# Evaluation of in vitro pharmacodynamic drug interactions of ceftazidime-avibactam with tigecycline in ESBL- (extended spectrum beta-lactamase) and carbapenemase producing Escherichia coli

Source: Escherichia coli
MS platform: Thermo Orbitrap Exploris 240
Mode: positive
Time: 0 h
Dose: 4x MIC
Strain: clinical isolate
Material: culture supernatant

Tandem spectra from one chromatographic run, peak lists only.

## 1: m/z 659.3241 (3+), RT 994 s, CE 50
(228.4069 1000); (911.4478 313); (911.9464 276)
(228.4387 271); (974.2010 112); (421.1766 95)

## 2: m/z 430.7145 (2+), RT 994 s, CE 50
(228.4173 1000); (556.1961 68); (129.1029 56)
(150.1132 54)

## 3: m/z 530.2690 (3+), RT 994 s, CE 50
(228.4088 1000); (228.4411 192); (1100.3562 61)
(266.2376 54); (564.5024 52); (325.5505 52)
(259.5706 47); (432.4464 46)

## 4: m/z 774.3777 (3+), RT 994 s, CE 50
(228.4029 1000); (228.4357 746); (753.0401 250)
(2229.4658 190); (1028.1300 183); (1198.1050 167)
(218.0461 151); (307.2560 137)

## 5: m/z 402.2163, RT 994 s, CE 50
(84.0805 1000); (129.1025 415); (70.0651 235)
(387.7074 123)

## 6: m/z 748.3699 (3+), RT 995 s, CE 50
(228.4107 1000); (2056.7073 137); (163.0374 129)
(409.0677 123); (479.4030 115)

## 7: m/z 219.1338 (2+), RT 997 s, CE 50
(74.0600 1000); (86.0963 878); (60.0443 747)
(228.4284 703); (72.0807 645); (132.1020 352)
(173.1284 325); (56.0495 223); (228.3977 170)
(84.0809 170); (118.0871 124); (121.5911 106)
(197.2995 100)

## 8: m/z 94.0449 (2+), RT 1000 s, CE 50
(71.0290 1000); (62.0237 695); (82.5370 258)
(73.5316 223); (71.5296 105); (50.5157 89)
(59.5209 73); (82.0136 72); (94.0451 59)
(62.5245 43); (80.0344 38); (53.0187 38)
(83.0380 38); (74.0328 22)

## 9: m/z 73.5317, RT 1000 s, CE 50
(56.0495 1000); (57.0333 427); (56.0575 366)
(47.4099 62); (44.7855 58)

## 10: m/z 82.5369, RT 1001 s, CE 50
(42.0339 1000); (41.6756 721); (63.1731 720)

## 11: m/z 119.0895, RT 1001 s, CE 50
(73.0840 1000); (72.0807 153); (74.0598 146)
(103.0533 141)

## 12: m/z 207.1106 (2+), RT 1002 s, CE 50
(110.0713 1000); (228.4297 410); (84.0443 396)
(84.0807 309); (251.9644 203); (292.1959 169)
(154.8767 167); (100.8176 150)

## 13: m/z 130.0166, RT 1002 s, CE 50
(84.0807 1000); (84.0443 201); (56.0494 58)

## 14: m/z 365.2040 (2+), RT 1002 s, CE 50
(228.4228 1000); (84.0806 562); (129.1030 252)
(412.5570 215); (120.1458 199); (631.0134 192)
(604.9641 191); (377.3521 185); (297.5432 184)
(356.3365 183); (128.7257 177)

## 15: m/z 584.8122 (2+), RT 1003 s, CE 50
(228.4170 1000); (584.8175 267); (228.4791 251)
(228.3531 240); (237.2582 179)

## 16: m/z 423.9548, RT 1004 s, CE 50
(228.3835 1000); (228.4023 840); (228.4622 675)
(240.9520 620); (339.7768 579); (155.7535 516)
(192.2309 506); (112.8137 447); (95.4366 436)
(51.3936 430)

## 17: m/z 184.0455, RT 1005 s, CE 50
(70.0651 1000); (127.4082 135); (42.8178 129)
(163.7329 119); (74.4836 117); (105.2931 113)
(57.6881 111); (59.4228 111); (60.2815 103)

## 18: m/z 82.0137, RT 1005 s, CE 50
(41.6963 1000); (70.9304 957); (53.6963 936)
(70.0509 930); (67.3979 881)

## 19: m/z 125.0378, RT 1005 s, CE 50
(84.0113 1000); (42.9848 707); (102.0221 339)

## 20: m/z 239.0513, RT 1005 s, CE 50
(98.0602 1000); (170.0296 837); (152.0194 768)
(70.0651 682); (124.0250 553)

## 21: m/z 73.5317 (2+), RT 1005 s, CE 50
(56.0494 1000); (57.0335 605); (56.0574 445)
(127.9415 80); (96.6575 77); (63.0911 73)
(58.5930 72); (131.9471 72); (132.6535 70)
(69.8808 67); (69.2498 67)

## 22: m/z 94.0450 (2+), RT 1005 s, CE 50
(71.0290 1000); (62.0237 556); (82.5370 310)
(73.5317 220); (50.5159 79); (59.5210 77)
(71.5296 73); (94.0449 64); (82.0137 53)
(62.5250 47); (53.0185 37); (80.0343 36)
(58.9979 30); (74.0333 27)

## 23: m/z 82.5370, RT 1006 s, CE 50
(42.0338 1000); (79.5038 546); (77.1163 474)

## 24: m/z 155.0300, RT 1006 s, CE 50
(86.0089 1000); (86.0964 826); (84.0810 748)
(132.0145 547); (114.0032 412); (95.1208 299)
(93.0627 271)

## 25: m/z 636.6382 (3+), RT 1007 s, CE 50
(228.4279 1000); (228.3961 290); (730.1453 93)

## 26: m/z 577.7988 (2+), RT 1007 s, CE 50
(228.4220 1000); (228.3585 225); (228.3771 220)
(920.4982 217); (127.0861 204); (874.2835 195)
(606.4787 195)

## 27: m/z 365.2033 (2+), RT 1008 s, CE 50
(228.4148 1000); (84.0807 767); (103.0936 284)
(263.0697 249); (80.3507 231); (205.9090 227)
(141.6737 205)

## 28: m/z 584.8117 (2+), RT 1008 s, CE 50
(228.4173 1000); (584.8198 532); (129.1027 354)
(251.7752 268); (228.3953 267); (795.4308 241)
(125.1830 232); (417.3234 215); (130.6540 213)
(163.6228 193)

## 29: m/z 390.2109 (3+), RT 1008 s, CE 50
(228.4066 1000); (228.4387 309); (134.4170 123)
(290.2072 121); (861.3982 114); (170.1147 111)
(212.6300 105)

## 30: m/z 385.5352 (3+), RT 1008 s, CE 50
(228.4299 1000); (228.3987 479); (305.4417 192)
(872.8886 174)

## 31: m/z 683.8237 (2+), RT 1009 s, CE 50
(228.4211 1000); (485.7422 461); (1138.9401 376)
(517.7454 332); (612.5517 306)

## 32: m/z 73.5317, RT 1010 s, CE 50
(56.0494 1000); (57.0334 483); (56.0574 415)
(52.7327 63); (68.7010 58); (52.9420 58)
(44.7500 52)

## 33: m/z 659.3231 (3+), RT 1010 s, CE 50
(228.4175 1000); (821.4580 206); (164.6435 194)
(1132.0895 170); (266.8914 170); (164.6908 158)

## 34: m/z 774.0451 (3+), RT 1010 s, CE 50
(228.4327 1000); (228.4005 758); (752.7085 370)
(753.0623 312); (291.8130 262); (952.3546 242)
(576.5336 233); (646.6909 228); (174.3556 215)

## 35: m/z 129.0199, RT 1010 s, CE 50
(84.0807 1000); (84.0440 94); (56.0495 71)
(72.0807 52)

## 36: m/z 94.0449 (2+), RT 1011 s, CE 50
(71.0290 1000); (62.0237 797); (82.5369 260)
(71.5297 144); (73.5317 110); (50.5157 85)
(59.5211 73); (82.0139 58); (67.0217 43)
(74.3090 38); (70.8150 34)

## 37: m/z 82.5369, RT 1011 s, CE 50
(42.0338 1000); (54.0342 705); (47.3903 658)
(46.5107 644)

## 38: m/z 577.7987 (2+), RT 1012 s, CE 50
(228.4252 1000); (129.1022 407); (348.1971 230)
(794.1552 230); (921.3870 223); (123.4283 212)
(284.3581 209); (148.5884 204)

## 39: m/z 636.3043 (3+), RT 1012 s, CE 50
(228.4066 1000); (228.4373 312); (1041.7047 263)
(1095.3583 259); (1179.9623 245); (348.9444 243)
(466.5592 214); (221.5826 191); (220.2153 178)

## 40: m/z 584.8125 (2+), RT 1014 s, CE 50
(584.8162 1000); (228.4122 956); (187.1087 460)
(129.1031 414); (368.5822 343); (420.4428 322)

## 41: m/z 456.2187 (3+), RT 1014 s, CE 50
(228.4261 1000); (399.7770 136); (593.5723 130)
(842.4830 123); (184.7971 121); (262.8198 121)
(365.4153 119); (241.8290 118); (177.0425 108)
(187.0100 106); (193.9602 105); (192.4935 97)

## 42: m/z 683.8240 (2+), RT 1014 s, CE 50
(228.4109 1000); (143.0819 691); (517.7562 488)
(642.3138 344); (148.7163 316); (528.7325 294)
(243.2368 294)

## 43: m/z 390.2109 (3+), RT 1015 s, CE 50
(228.4027 1000); (228.4346 733); (477.7628 380)
(556.8145 309); (347.4738 284); (124.4017 282)
(549.4171 275); (129.1030 267); (470.0902 255)

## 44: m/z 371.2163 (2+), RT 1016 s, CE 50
(84.0810 1000); (110.0714 584); (228.4205 383)
(129.1026 343); (725.0936 277); (410.4023 269)
(323.1714 223); (82.1824 206); (118.1480 203)

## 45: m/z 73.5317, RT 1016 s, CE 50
(56.0494 1000); (57.0334 456); (56.0575 333)
(57.8253 75); (71.4841 60)

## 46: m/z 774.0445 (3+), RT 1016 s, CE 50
(228.4169 1000); (228.4756 265); (753.0455 239)
(2283.1477 190); (2034.1031 164); (1532.1003 163)
(166.8085 157); (965.1776 149); (424.0094 148)
(228.3476 133)

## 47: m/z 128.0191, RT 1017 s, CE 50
(82.0650 1000); (100.0756 280); (55.0541 255)
(70.0651 125)

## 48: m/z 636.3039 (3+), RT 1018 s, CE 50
(228.4173 1000); (945.4743 159); (803.4086 154)
(292.1228 133); (949.4744 129); (161.9199 126)
(352.4453 124); (165.2194 117); (233.5629 116)
(528.7636 116); (161.9028 112)

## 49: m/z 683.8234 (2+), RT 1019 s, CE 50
(517.7463 1000); (228.4154 904); (573.2968 547)
(143.1174 492); (171.0767 444); (485.7487 422)
(241.4124 376); (211.5085 367); (231.7071 357)
(254.1187 356); (216.5888 346); (156.1788 343)
(373.6390 332); (238.1455 311)

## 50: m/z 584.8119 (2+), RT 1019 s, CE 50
(228.4266 1000); (584.8177 314); (228.3956 304)
(129.1029 215); (446.5146 147); (1100.8768 143)
(160.2261 141); (369.8366 140); (612.1727 133)

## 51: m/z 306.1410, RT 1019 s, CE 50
(178.0587 1000); (152.0669 562); (280.1604 370)
(180.0621 174); (123.0405 138); (169.0956 114)
(235.1399 106); (262.1517 95); (150.0518 87)
(133.0375 71); (233.1260 69); (151.0850 65)
(89.9850 62); (206.1125 60)

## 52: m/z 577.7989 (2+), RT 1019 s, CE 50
(228.4174 1000); (430.0576 114); (228.3947 95)

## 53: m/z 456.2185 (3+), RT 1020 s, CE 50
(228.4107 1000); (163.2218 70); (145.4853 66)
(219.2170 62)

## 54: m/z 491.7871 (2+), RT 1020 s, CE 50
(228.4061 1000); (110.0711 531); (562.3273 295)
(124.4021 219)

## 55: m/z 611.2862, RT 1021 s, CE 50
(328.1296 1000); (611.2910 702); (70.0651 473)
(161.9028 253)

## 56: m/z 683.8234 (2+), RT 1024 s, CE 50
(228.4313 1000); (228.4021 946); (517.7452 776)
(143.1176 655); (311.7216 589); (1240.3051 509)

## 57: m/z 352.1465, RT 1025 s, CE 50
(70.0650 1000); (308.1246 525); (159.1241 469)
(174.8851 403)

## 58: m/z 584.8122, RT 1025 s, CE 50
(228.4175 1000); (70.0651 911); (84.0811 297)
(138.7699 211); (135.5783 199); (86.0606 199)
(215.7341 193); (62.6740 182); (94.5826 181)
(63.5509 178)

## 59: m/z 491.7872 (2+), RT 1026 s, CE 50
(110.0715 1000); (369.2179 824); (411.7659 771)
(491.7910 472); (228.4083 428); (228.4316 427)
(737.4516 414); (355.2199 377); (197.1304 345)
(153.6660 342); (176.1188 341); (106.4265 331)
(551.9104 319); (180.8601 311)

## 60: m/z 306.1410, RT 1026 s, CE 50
(178.0590 1000); (169.0951 186); (152.0672 152)
(280.1619 149); (151.0842 109); (180.0625 100)

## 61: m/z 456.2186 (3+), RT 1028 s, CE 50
(228.4104 1000); (449.5065 797); (1252.3137 752)
(985.5181 731); (254.4924 722); (389.8782 714)
(373.2647 711); (378.4275 613); (206.3091 610)
(144.3611 607)

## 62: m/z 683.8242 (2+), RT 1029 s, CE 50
(228.4055 1000); (167.3084 218); (480.3499 212)
(143.0810 204)

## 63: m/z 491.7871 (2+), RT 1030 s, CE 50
(411.7667 1000); (110.0714 987); (197.1283 757)
(355.2210 612); (369.2189 565); (883.5014 518)
(228.4060 454); (176.1181 374); (116.0126 368)
(638.3636 367); (293.0772 352); (735.6162 335)
(139.9691 329); (136.2710 323)

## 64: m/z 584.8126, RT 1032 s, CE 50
(228.4333 1000); (228.4009 862); (70.0651 584)
(166.6313 245); (117.2983 229); (283.9279 227)
(259.8474 215)

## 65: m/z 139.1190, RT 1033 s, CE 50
(92.1102 1000); (70.0651 354); (54.9984 160)

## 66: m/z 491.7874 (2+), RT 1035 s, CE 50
(228.4308 1000); (110.0717 681); (228.3993 581)
(355.2201 405); (411.7626 375); (811.8530 300)
(176.1180 288); (197.1280 277); (552.1787 261)

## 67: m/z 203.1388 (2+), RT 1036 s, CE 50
(228.4177 1000); (86.0965 969); (84.0808 427)
(132.1022 257); (112.1127 178); (70.0650 176)
(64.9059 163); (51.2104 157); (74.7803 130)
(88.2746 129); (73.3512 123); (59.9147 110)

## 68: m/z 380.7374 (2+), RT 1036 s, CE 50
(84.0808 1000); (228.4113 812); (490.0749 289)
(203.7543 245); (228.3325 235); (158.2258 225)
(139.2956 222)

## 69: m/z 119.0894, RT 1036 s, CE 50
(73.0840 1000); (72.0808 317); (74.0601 175)
(103.0529 175)

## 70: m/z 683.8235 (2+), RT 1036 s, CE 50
(228.4256 1000); (228.3948 361); (292.6299 208)
(653.9734 185); (740.9393 176); (220.2773 164)

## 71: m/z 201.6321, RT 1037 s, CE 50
(70.0650 1000); (60.0557 188); (116.0711 111)
(130.1589 101)

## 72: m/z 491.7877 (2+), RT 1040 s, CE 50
(228.4086 1000); (145.1623 399); (121.9972 342)
(325.6915 305); (177.7374 299)

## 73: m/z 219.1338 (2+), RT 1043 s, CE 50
(84.0807 1000); (74.0600 925); (60.0442 817)
(86.0962 729); (72.0804 495); (228.4083 264)
(132.1019 225); (56.0495 180); (118.0864 171)
(173.1286 158); (74.0385 134); (331.8025 109)
(78.4100 105); (230.2451 103)

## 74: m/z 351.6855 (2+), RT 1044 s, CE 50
(228.4287 1000); (228.3980 407); (86.0600 370)
(175.1186 229); (112.0877 203); (276.8002 193)
(308.9106 176)

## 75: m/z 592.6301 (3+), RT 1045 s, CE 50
(228.4258 1000); (716.4191 339); (191.1312 306)
(218.7316 272)

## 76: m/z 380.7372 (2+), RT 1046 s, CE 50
(84.0807 1000); (228.4281 716); (129.1028 261)
(112.3024 150); (748.9990 147); (95.4591 135)

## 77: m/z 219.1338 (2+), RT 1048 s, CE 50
(84.0807 1000); (74.0601 157); (136.0757 105)
(86.0965 99); (60.0445 81); (72.0807 78)
(228.4303 69); (129.1025 60); (228.4009 50)
(56.0495 48); (119.0489 37); (91.0545 36)
(85.0846 32); (95.8021 30)

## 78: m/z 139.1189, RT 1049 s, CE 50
(92.1104 1000); (70.0652 428); (53.9673 216)
(43.0599 208)

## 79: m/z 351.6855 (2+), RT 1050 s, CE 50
(228.4338 1000); (228.4015 970); (86.0602 641)
(121.8339 314); (124.3071 314); (86.3208 314)
(181.3790 309)

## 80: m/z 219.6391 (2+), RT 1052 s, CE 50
(84.0807 1000); (74.0599 172); (86.0963 161)
(136.0761 148); (60.0444 121); (72.0806 70)
(56.0495 68); (228.4064 61); (129.1021 60)
(228.4333 57); (85.0844 51); (132.1026 45)
(119.0493 38); (293.1562 35)

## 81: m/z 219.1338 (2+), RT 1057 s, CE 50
(84.0806 1000); (74.0600 982); (86.0964 847)
(60.0443 702); (72.0807 572); (228.4035 258)
(228.4324 203); (132.1020 161); (118.0867 159)
(56.0495 155); (154.9163 141); (334.3692 135)
(101.2804 134); (54.0604 121)

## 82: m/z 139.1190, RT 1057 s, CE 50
(92.1104 1000); (70.0651 576); (40.0025 412)
(56.0498 385)

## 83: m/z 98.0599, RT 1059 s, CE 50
(70.0650 1000); (98.0601 611)

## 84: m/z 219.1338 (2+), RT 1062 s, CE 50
(74.0599 1000); (60.0443 680); (86.0964 616)
(72.0807 460); (84.0808 413); (132.1021 277)
(228.4294 214); (56.0495 206); (228.4048 205)
(173.1287 125); (64.3296 108); (51.6261 90)
(231.1111 89)

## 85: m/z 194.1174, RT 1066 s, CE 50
(135.0447 1000); (75.8749 387); (95.3580 376)
(144.0107 317); (68.7786 310); (46.5399 302)
(45.2716 290); (100.8199 268)

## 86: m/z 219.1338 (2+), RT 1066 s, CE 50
(74.0600 1000); (86.0964 784); (60.0443 712)
(84.0808 560); (72.0805 540); (228.4116 488)
(56.0496 208); (132.1017 198); (96.3672 144)
(173.1286 131); (91.7447 126); (83.7462 124)
(237.9797 122); (77.8333 115)

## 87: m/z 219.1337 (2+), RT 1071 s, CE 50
(74.0600 1000); (86.0963 707); (60.0443 663)
(72.0805 541); (132.1023 245); (228.4063 214)
(56.0494 170); (228.4312 150); (84.0809 122)
(430.2408 114); (103.8818 110); (131.2333 104)
(214.6007 104); (255.9643 104)

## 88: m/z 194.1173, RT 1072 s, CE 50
(135.0444 1000); (148.1126 839); (58.0650 688)
(106.0541 519); (190.8983 499)

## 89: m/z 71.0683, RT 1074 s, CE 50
(71.0683 1000); (57.3399 52); (50.2752 50)
(44.1023 48)

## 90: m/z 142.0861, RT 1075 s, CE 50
(70.0651 1000); (142.0862 845); (96.0809 474)
(59.0889 188); (83.0715 166)

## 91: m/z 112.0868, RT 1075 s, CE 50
(95.0602 1000); (112.0870 736); (70.0651 339)
(84.0811 227)
